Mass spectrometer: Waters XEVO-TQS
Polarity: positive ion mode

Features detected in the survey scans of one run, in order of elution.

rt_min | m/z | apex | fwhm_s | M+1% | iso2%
5.80 | 683.554 | 8.0e6 | 180 | - | -
5.80 | 685.027 | 7.7e6 | 117 | - | -
5.80 | 798.831 | 7.1e6 | 127 | - | -
5.91 | 488.133 | 6.0e6 | 38 | - | -
5.96 | 754.538 | 6.5e6 | 32 | - | -
6.06 | 759.339 | 8.1e6 | 139 | - | -
6.06 | 684.835 | 7.9e6 | 168 | - | -
6.06 | 760.107 | 7.8e6 | 171 | - | -
6.06 | 180.599 | 7.0e6 | 44 | - | -
6.12 | 487.941 | 8.2e6 | 63 | - | -
6.12 | 326.177 | 8.2e6 | 28 | - | -
6.12 | 180.663 | 8.1e6 | 66 | - | -
6.12 | 760.043 | 8.0e6 | 171 | - | -
6.17 | 798.639 | 8.9e6 | 152 | - | -
6.17 | 759.467 | 8.1e6 | 177 | - | -
6.17 | 540.238 | 8.0e6 | 57 | - | -
6.22 | 562.257 | 6.6e6 | 19 | - | -
6.22 | 401.715 | 6.2e6 | 19 | - | -
6.27 | 759.979 | 8.2e6 | 237 | - | -
6.27 | 799.151 | 7.9e6 | 70 | - | -
6.38 | 685.091 | 8.1e6 | 54 | - | -
6.38 | 757.419 | 6.8e6 | 54 | - | -
6.43 | 758.891 | 9.9e6 | 212 | - | -
6.43 | 758.251 | 9.3e6 | 206 | - | -
6.43 | 758.635 | 9.1e6 | 225 | - | -
6.43 | 758.571 | 9.1e6 | 183 | - | -
6.43 | 758.507 | 8.5e6 | 202 | - | -
6.43 | 759.723 | 7.9e6 | 92 | - | -
6.43 | 540.302 | 7.7e6 | 22 | - | -
6.43 | 760.171 | 7.6e6 | 104 | - | -
6.49 | 584.213 | 9.3e6 | 171 | - | -
6.54 | 759.019 | 8.9e6 | 221 | - | -
6.54 | 759.211 | 7.7e6 | 149 | - | -
6.54 | 759.595 | 7.2e6 | 79 | - | -
6.59 | 759.787 | 7.7e6 | 155 | - | -
6.64 | 402.611 | 7.6e6 | 54 | - | -
6.64 | 760.235 | 7.1e6 | 13 | - | -
6.70 | 759.915 | 8.2e6 | 206 | - | -
6.70 | 759.531 | 8.0e6 | 114 | - | -
6.70 | 684.514 | 7.5e6 | 63 | - | -
6.70 | 798.959 | 7.3e6 | 60 | - | -
6.70 | 584.597 | 6.5e6 | 38 | - | -
6.75 | 684.579 | 9.3e6 | 79 | - | -
6.75 | 562.386 | 7.6e6 | 161 | - | -
6.75 | 628.443 | 7.4e6 | 38 | - | -
6.75 | 562.193 | 7.4e6 | 28 | - | -
6.75 | 684.963 | 7.1e6 | 70 | - | -
6.75 | 268.434 | 7.0e6 | 16 | - | -
6.80 | 750.698 | 9.1e6 | 139 | - | -
6.80 | 562.449 | 7.9e6 | 32 | - | -
6.80 | 267.922 | 6.7e6 | 22 | - | -
6.80 | 562.321 | 6.4e6 | 38 | - | -
6.85 | 709.669 | 9.5e6 | 272 | - | -
6.85 | 757.483 | 8.2e6 | 187 | - | -
6.96 | 540.174 | 8.3e6 | 22 | - | -
6.96 | 798.767 | 8.3e6 | 177 | - | -
6.96 | 540.302 | 8.2e6 | 139 | - | -
6.96 | 140.329 | 7.9e6 | 28 | - | -
6.96 | 362.794 | 7.8e6 | 38 | - | -
6.96 | 268.242 | 7.8e6 | 44 | - | -
6.96 | 684.899 | 7.4e6 | 142 | - | -
7.01 | 759.659 | 7.2e6 | 177 | - | -
7.01 | 606.296 | 7.2e6 | 139 | - | -
7.01 | 326.305 | 6.4e6 | 57 | - | -
7.07 | 518.410 | 7.5e6 | 22 | - | -
7.07 | 759.211 | 7.4e6 | 41 | - | -
7.07 | 760.235 | 6.5e6 | 38 | - | -
7.12 | 759.851 | 7.8e6 | 57 | - | -
7.12 | 326.177 | 7.4e6 | 38 | - | -
7.12 | 584.149 | 7.1e6 | 76 | - | -
7.12 | 606.168 | 6.5e6 | 44 | - | -
7.17 | 666.976 | 6.2e6 | 28 | - | -
7.22 | 751.146 | 7.6e6 | 127 | - | -
7.22 | 534.797 | 6.9e6 | 114 | - | -
7.28 | 268.178 | 7.4e6 | 41 | - | -
7.28 | 759.723 | 5.9e6 | 28 | - | -
7.33 | 584.085 | 7.5e6 | 35 | - | -
7.33 | 760.107 | 6.9e6 | 32 | - | -
7.33 | 326.433 | 6.6e6 | 16 | - | -
7.33 | 357.993 | 6.2e6 | 54 | - | -
7.38 | 751.018 | 8.3e6 | 183 | - | -
7.43 | 684.450 | 6.3e6 | 28 | - | -
7.49 | 578.964 | 6.7e6 | 108 | - | -
7.54 | 666.720 | 8.2e6 | 127 | - | -
7.54 | 518.282 | 8.1e6 | 123 | - | -
7.54 | 667.040 | 7.4e6 | 22 | - | -
7.54 | 579.028 | 6.6e6 | 104 | - | -
7.54 | 799.151 | 5.9e6 | 28 | - | -
7.59 | 684.387 | 7.3e6 | 25 | - | -
7.65 | 751.082 | 8.5e6 | 180 | - | -
7.65 | 607.896 | 7.4e6 | 95 | - | -
7.65 | 606.232 | 7.3e6 | 108 | - | -
7.65 | 710.886 | 7.1e6 | 98 | - | -
7.65 | 562.449 | 6.5e6 | 22 | - | -
7.70 | 540.366 | 8.2e6 | 171 | - | -
7.70 | 584.469 | 7.8e6 | 136 | - | -
7.70 | 750.634 | 7.2e6 | 19 | - | -
7.70 | 623.131 | 7.0e6 | 120 | - | -
7.70 | 535.117 | 6.3e6 | 19 | - | -
7.75 | 562.257 | 8.7e6 | 108 | - | -
7.75 | 623.194 | 8.2e6 | 95 | - | -
7.75 | 578.772 | 7.1e6 | 114 | - | -
7.75 | 564.050 | 6.3e6 | 111 | - | -
7.75 | 239.754 | 6.2e6 | 28 | - | -
7.75 | 334.756 | 6.1e6 | 25 | - | -
7.80 | 606.360 | 8.3e6 | 111 | - | -
7.80 | 584.341 | 8.1e6 | 152 | - | -
7.80 | 540.110 | 7.9e6 | 104 | - | -
7.80 | 628.379 | 7.6e6 | 70 | - | -
7.80 | 628.187 | 7.4e6 | 38 | - | -
7.80 | 623.067 | 7.2e6 | 104 | - | -
7.80 | 623.002 | 7.1e6 | 111 | - | -
7.80 | 518.026 | 7.1e6 | 47 | - | -
7.80 | 535.245 | 6.9e6 | 51 | - | -
7.80 | 608.344 | 6.5e6 | 66 | - | -
7.80 | 608.024 | 6.4e6 | 79 | - | -
7.80 | 540.558 | 6.2e6 | 22 | - | -
7.86 | 584.277 | 9.0e6 | 275 | - | -
7.86 | 622.810 | 8.8e6 | 101 | - | -
7.86 | 797.743 | 8.6e6 | 149 | - | -
7.86 | 710.694 | 8.5e6 | 174 | - | -
7.86 | 358.057 | 7.7e6 | 54 | - | -
7.86 | 797.679 | 7.6e6 | 60 | - | -
7.86 | 540.494 | 7.5e6 | 41 | - | -
7.86 | 562.513 | 7.4e6 | 98 | - | -
7.86 | 490.693 | 7.3e6 | 25 | - | -
7.86 | 358.185 | 6.8e6 | 95 | - | -
7.86 | 623.387 | 6.7e6 | 82 | - | -
7.86 | 607.960 | 6.4e6 | 92 | - | -
7.86 | 606.680 | 6.3e6 | 28 | - | -
7.86 | 563.986 | 6.3e6 | 25 | - | -
7.91 | 564.114 | 7.9e6 | 76 | - | -
7.91 | 562.578 | 7.3e6 | 25 | - | -
7.91 | 652.190 | 6.4e6 | 25 | - | -
7.91 | 579.412 | 5.8e6 | 25 | - | -
7.96 | 490.629 | 8.2e6 | 171 | - | -
7.96 | 621.594 | 7.9e6 | 92 | - | -
7.96 | 578.900 | 7.4e6 | 22 | - | -
7.96 | 628.443 | 6.9e6 | 57 | - | -
7.96 | 608.216 | 6.7e6 | 79 | - | -
7.96 | 474.178 | 6.3e6 | 54 | - | -
8.01 | 534.733 | 6.8e6 | 89 | - | -
8.01 | 579.284 | 6.7e6 | 54 | - | -
8.07 | 797.935 | 9.9e6 | 199 | - | -
8.07 | 751.210 | 7.6e6 | 47 | - | -
8.07 | 518.090 | 7.4e6 | 25 | - | -
8.07 | 121.058 | 7.1e6 | 85 | - | -
8.07 | 683.618 | 5.9e6 | 28 | - | -
8.07 | 535.309 | 5.7e6 | 25 | - | -
8.12 | 584.405 | 8.1e6 | 142 | - | -
8.12 | 584.533 | 7.5e6 | 70 | - | -
8.12 | 584.021 | 7.2e6 | 47 | - | -
8.12 | 608.088 | 6.5e6 | 85 | - | -
8.12 | 359.594 | 6.2e6 | 44 | - | -
8.12 | 607.768 | 6.1e6 | 25 | - | -
8.17 | 798.831 | 6.7e6 | 73 | - | -
8.17 | 667.168 | 6.5e6 | 66 | - | -
8.17 | 651.998 | 6.4e6 | 70 | - | -
8.17 | 666.848 | 6.4e6 | 60 | - | -
8.17 | 474.242 | 6.1e6 | 28 | - | -
8.17 | 652.126 | 5.5e6 | 22 | - | -
8.23 | 562.193 | 8.2e6 | 60 | - | -
8.23 | 666.784 | 7.7e6 | 104 | - | -
8.23 | 120.994 | 7.6e6 | 76 | - | -
8.23 | 518.154 | 7.2e6 | 79 | - | -
8.23 | 540.046 | 7.2e6 | 47 | - | -
8.23 | 799.087 | 6.4e6 | 63 | - | -
8.23 | 520.075 | 6.2e6 | 16 | - | -
8.23 | 652.318 | 5.3e6 | 35 | - | -
8.28 | 797.871 | 9.5e6 | 244 | - | -
8.28 | 562.129 | 8.8e6 | 108 | - | -
8.28 | 753.706 | 8.6e6 | 180 | - | -
8.28 | 665.632 | 8.2e6 | 123 | - | -
8.28 | 540.558 | 8.0e6 | 38 | - | -
8.28 | 121.186 | 6.8e6 | 73 | - | -
8.28 | 666.912 | 6.5e6 | 79 | - | -
8.28 | 754.795 | 6.4e6 | 28 | - | -
8.28 | 120.930 | 6.3e6 | 41 | - | -
8.28 | 798.895 | 5.4e6 | 44 | - | -
8.33 | 842.291 | 8.4e6 | 25 | - | -
8.33 | 584.149 | 7.9e6 | 73 | - | -
8.33 | 842.227 | 7.6e6 | 60 | - | -
8.33 | 562.065 | 7.4e6 | 22 | - | -
8.33 | 842.163 | 7.3e6 | 25 | - | -
8.33 | 562.001 | 6.7e6 | 25 | - | -
8.33 | 535.181 | 6.4e6 | 57 | - | -
8.33 | 709.606 | 6.2e6 | 57 | - | -
8.33 | 710.950 | 5.6e6 | 41 | - | -
8.38 | 401.715 | 7.6e6 | 111 | - | -
8.38 | 710.822 | 7.6e6 | 47 | - | -
8.38 | 628.251 | 7.3e6 | 82 | - | -
8.38 | 446.589 | 6.7e6 | 44 | - | -
8.38 | 496.198 | 6.5e6 | 79 | - | -
8.44 | 754.538 | 9.9e6 | 168 | - | -
8.44 | 754.666 | 8.7e6 | 120 | - | -
8.44 | 518.346 | 7.9e6 | 104 | - | -
8.44 | 563.858 | 7.7e6 | 47 | - | -
8.44 | 667.104 | 7.1e6 | 41 | - | -
8.44 | 564.242 | 6.7e6 | 73 | - | -
8.44 | 753.642 | 6.1e6 | 51 | - | -
